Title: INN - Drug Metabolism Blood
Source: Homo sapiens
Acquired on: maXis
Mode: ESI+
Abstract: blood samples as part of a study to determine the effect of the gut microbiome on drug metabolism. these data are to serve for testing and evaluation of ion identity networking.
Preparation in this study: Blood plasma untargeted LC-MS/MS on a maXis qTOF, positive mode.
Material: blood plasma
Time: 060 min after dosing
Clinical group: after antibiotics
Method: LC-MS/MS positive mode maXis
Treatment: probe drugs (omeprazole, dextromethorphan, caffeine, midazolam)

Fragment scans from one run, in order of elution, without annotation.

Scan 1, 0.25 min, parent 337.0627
96.925:1 98.922:1 110.022:1 132.002:4 138.054:1 146.019:5 147.027:1 160.034:1 161.031:1 162.052:1 174.009:1 175.047:1 176.049:1 178.012:1 201.061:1 203.053:1 203.077:6 204.026:12 204.082:1 205.038:1 212.071:1 219.027:1 220.063:1 221.029:1 221.051:1 221.085:3 231.076:1 233.052:5 235.070:1 247.066:4 261.041:1 277.030:1 279.058:9 280.062:1 293.073:1 337.063:100

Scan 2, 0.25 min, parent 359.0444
113.019:1 132.005:1 146.023:1 177.029:2 180.897:1 187.064:1 191.097:1 197.967:2 199.992:9 204.031:2 205.036:1 210.921:1 212.839:1 223.021:1 226.002:1 228.020:2 239.040:1 242.986:1 243.014:1 244.039:1 255.036:5 257.052:3 259.021:2 260.932:1 269.050:24 270.053:4 281.038:1 287.059:2 297.042:2 300.957:1 301.036:8 311.044:1 315.055:3 323.012:1 341.025:3 359.044:100

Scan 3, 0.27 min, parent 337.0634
132.004:3 138.053:1 146.019:1 147.022:1 156.877:1 162.053:1 164.931:1 175.057:1 178.009:3 182.042:1 187.054:1 189.060:1 191.079:1 203.076:6 204.001:1 204.026:11 204.083:2 205.028:2 217.058:3 217.086:1 218.059:1 219.028:1 219.078:1 221.063:1 221.090:1 233.054:5 235.068:2 247.064:2 248.084:1 278.054:1 279.056:7 280.058:1 291.048:1 293.073:1 309.056:1 337.063:100

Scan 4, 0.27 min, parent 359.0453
114.893:1 126.978:1 132.988:3 146.021:2 153.988:2 175.045:1 185.966:2 199.993:6 204.028:2 214.063:1 226.013:2 227.022:2 243.034:1 255.035:8 257.046:1 269.050:22 270.029:2 270.068:1 271.052:1 275.042:3 287.067:3 290.685:2 297.036:1 301.035:7 302.041:1 315.021:1 315.057:5 323.025:1 344.081:1 354.829:2 356.997:1 359.046:100

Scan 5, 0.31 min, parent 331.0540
142.017:2 165.034:2 167.044:1 172.023:3 182.033:2 182.072:2 187.092:1 196.029:2 198.006:3 199.037:1 207.038:1 222.993:2 225.053:11 228.012:3 229.018:1 233.084:2 243.067:9 244.080:2 245.040:2 251.034:1 259.066:1 261.074:1 269.042:2 287.057:13 305.068:20 306.056:2 317.046:2 323.081:3 331.052:100

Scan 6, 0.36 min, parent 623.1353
245.939:8 269.040:5 287.059:13 290.930:6 305.073:5 331.049:100 331.953:5 332.049:14 349.053:12 455.991:5 477.995:5 540.004:21 541.002:5 558.021:11 623.134:52

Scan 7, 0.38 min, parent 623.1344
225.060:5 227.930:5 243.068:7 287.058:21 305.067:5 331.049:100 331.960:5 332.052:13 349.055:8 351.959:5 393.970:7 415.975:5 455.989:9 477.984:5 540.007:19 623.135:50

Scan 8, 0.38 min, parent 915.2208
315.084:6 331.050:98 332.050:9 337.058:13 349.058:4 623.137:100 624.138:23 625.130:7 629.153:11

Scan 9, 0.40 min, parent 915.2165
269.044:7 293.101:9 315.078:8 331.048:89 332.048:11 337.063:16 623.134:100 624.141:27 625.148:6 629.156:5

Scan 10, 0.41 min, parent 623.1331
243.065:8 269.935:5 287.057:16 288.938:5 289.942:5 305.065:6 331.047:100 332.052:12 349.056:6 353.966:4 393.974:5 477.989:10 540.008:32 558.005:4 558.028:5 623.133:34

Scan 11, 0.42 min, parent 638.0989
128.074:5 160.061:12 161.066:6 255.712:7 293.101:100 294.103:16 349.028:4

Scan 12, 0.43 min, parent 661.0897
246.927:8 274.931:4 315.080:100 316.084:14 317.078:4 325.000:5 367.005:4 369.015:12 502.020:4 527.119:5 595.689:7 622.030:6 661.087:30

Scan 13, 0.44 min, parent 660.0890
315.080:100 316.086:12 580.029:4

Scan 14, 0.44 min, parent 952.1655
135.031:8 160.062:11 235.101:6 293.105:27 294.111:6 295.100:6 315.080:100 316.080:11 318.087:4 412.062:5 430.037:8 528.044:5 546.049:4 607.172:5 619.081:5 645.138:5 660.088:33 661.085:67 662.084:13 663.092:5 664.118:7 667.114:16 670.000:6 711.065:9 713.991:6 723.007:6 733.001:5

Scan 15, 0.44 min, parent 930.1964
160.063:6 293.101:100 294.100:9 315.080:12 349.018:5 638.101:33 639.097:5 639.138:4 683.131:5

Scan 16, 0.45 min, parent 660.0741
281.013:7 315.081:100 316.082:12 369.000:5 370.007:4 508.541:4 527.091:5

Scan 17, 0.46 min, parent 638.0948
160.063:24 203.013:5 276.145:5 293.101:100 294.109:12 294.161:8 315.091:9 349.010:5 349.039:5 437.992:5

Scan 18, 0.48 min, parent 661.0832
315.084:100 316.080:17 371.006:5 546.051:6 603.073:4 661.080:26

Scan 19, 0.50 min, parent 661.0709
182.045:10 227.099:5 280.060:8 293.103:8 315.085:100 316.084:16 332.060:5 345.997:6 375.011:10 426.045:7 528.052:8 546.061:9 565.126:6 603.086:8 661.075:66

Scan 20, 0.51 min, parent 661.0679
245.064:6 257.085:6 315.081:100 316.084:15 317.080:5 356.063:5 456.054:4 470.042:8 484.063:6 541.068:7 574.062:4 615.926:6 622.036:6

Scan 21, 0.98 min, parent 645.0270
80.947:89 283.812:54 363.904:100 381.841:51 403.947:77 478.953:71 490.830:46 493.750:57 514.948:94 580.912:57 637.201:91 643.388:49

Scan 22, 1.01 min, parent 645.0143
323.815:24 412.880:22 442.775:27 480.004:21 484.836:15 595.375:20 618.991:24 628.924:23 633.920:16 645.019:100

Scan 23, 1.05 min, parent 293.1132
102.057:8 132.066:23 160.062:100 161.064:18 227.848:6 250.944:7

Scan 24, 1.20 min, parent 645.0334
83.022:100 498.906:70

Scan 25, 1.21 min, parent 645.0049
175.047:78 366.828:66 474.834:100 482.769:81 496.899:81 574.835:41 583.006:44 586.846:41 608.788:39

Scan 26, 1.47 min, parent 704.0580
83.021:7 249.064:6 331.046:7 416.874:6 468.850:11 477.785:8 542.308:9 554.777:9 568.806:6 604.932:12 643.100:8 644.015:100 645.018:13 645.702:5

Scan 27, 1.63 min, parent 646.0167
442.833:4 452.828:5 453.900:6 458.804:7 466.782:7 482.797:4 524.983:7 560.984:8 620.510:7 623.670:6 643.904:5 644.010:100 646.015:10

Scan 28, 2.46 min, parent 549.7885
110.073:27 132.066:3 138.065:3 156.118:4 159.093:4 169.073:3 170.085:2 175.117:10 195.090:6 199.074:2 201.127:4 226.954:2 227.153:2 232.105:3 239.069:3 246.109:3 262.103:2 266.119:2 288.905:3 296.153:9 311.167:3 324.131:3 324.157:6 339.037:3 412.173:3 418.993:5 435.185:2 443.234:2 454.184:3 457.745:5 481.775:4 526.223:2 531.134:2 541.271:3 542.064:3 549.787:100

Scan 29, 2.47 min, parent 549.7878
86.096:3 110.071:18 111.073:3 158.096:7 159.092:6 170.060:3 203.895:2 207.099:3 246.103:4 263.128:2 271.175:2 272.177:3 296.114:2 296.153:14 312.142:2 316.125:3 324.147:16 325.232:3 327.927:3 343.224:3 372.829:3 384.102:2 384.251:3 392.001:3 437.924:2 463.010:2 475.939:4 488.948:2 490.954:4 493.952:2 496.865:2 506.800:6 511.041:3 540.241:3 540.475:3 549.790:100

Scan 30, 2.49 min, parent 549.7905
110.072:16 175.117:11 199.072:8 234.107:8 237.081:8 296.155:10 309.105:8 313.792:11 324.146:21 327.997:11 330.161:6 339.133:6 374.943:9 385.147:13 434.041:5 443.209:6 448.967:6 457.721:10 486.462:8 500.929:8 535.744:9 549.786:100

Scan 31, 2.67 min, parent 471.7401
86.097:100 87.101:8 132.103:51 134.109:9 245.191:7 247.102:9 270.122:8 283.134:7 285.110:7 296.158:7 297.155:8 305.150:7 307.113:8 316.131:10 324.145:10 325.144:13 332.210:7 336.145:8 340.134:8 349.151:15 349.653:15 350.151:6 370.924:8 375.951:10 388.166:6 388.283:8 397.185:11 397.692:7 402.835:6 422.869:6 424.380:9 431.187:7 435.174:7 435.932:9 448.999:7 462.740:10

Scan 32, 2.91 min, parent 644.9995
236.939:48 253.196:34 268.201:66 280.922:68 310.025:76 319.247:46 333.018:38 431.295:42 438.904:90 458.871:100 475.210:92 476.800:56 493.476:54 514.885:76 526.837:66 526.983:54 538.845:96 545.277:48 563.189:62 583.037:44 584.989:32 588.955:58 599.245:36 607.217:62 613.224:42 628.875:62

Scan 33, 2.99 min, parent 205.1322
144.990:8 163.004:8 178.121:28 197.135:7 205.135:100

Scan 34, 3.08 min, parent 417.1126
110.076:10 149.974:4 156.012:6 175.148:6 187.019:4 200.037:6 220.031:5 228.037:100 229.042:12 232.019:6 246.046:59 247.049:7 250.037:8 264.009:5 264.055:53 264.934:4 265.074:7 269.061:13 329.992:6 375.994:9 384.821:6 392.177:5 396.054:6 396.159:5 417.110:72

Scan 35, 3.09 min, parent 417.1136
83.976:5 110.071:8 200.038:5 228.036:89 229.038:10 229.073:6 230.041:7 232.025:7 246.046:100 247.051:16 257.001:8 258.188:6 264.054:39 265.058:16 341.090:4 364.891:5 378.107:4 387.883:5 415.176:5 417.111:100

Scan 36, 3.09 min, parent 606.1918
228.034:18 246.047:21 264.059:11 417.112:100 418.113:21

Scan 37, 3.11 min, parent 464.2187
111.079:6 269.923:6 272.153:20 287.990:11 288.163:8 297.125:41 299.138:5 304.046:5 316.861:9 319.130:5 337.954:7 349.961:6 390.353:12 416.230:10 417.737:7 420.036:5 436.075:11 464.222:100

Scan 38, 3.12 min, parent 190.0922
130.030:6 130.067:100 147.993:9 172.052:8 172.077:47

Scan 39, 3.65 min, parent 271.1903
88.078:5 144.959:3 147.115:6 151.144:5 225.278:6 255.125:4 255.166:6 256.264:6 271.188:100

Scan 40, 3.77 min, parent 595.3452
89.060:14 120.962:13 124.077:13 132.085:15 180.102:100 181.105:17 184.071:14 275.174:13 280.867:10 285.127:9 303.170:83 304.189:10 305.178:19 305.198:18 356.911:6 362.154:11 366.874:6 367.288:10 386.913:9 399.214:9 405.091:12 412.777:10 465.304:5 468.251:12 469.247:7 470.262:21 478.748:9 492.999:9 511.099:10 521.258:7 535.209:7 546.768:11 556.203:7 574.847:10 580.251:7
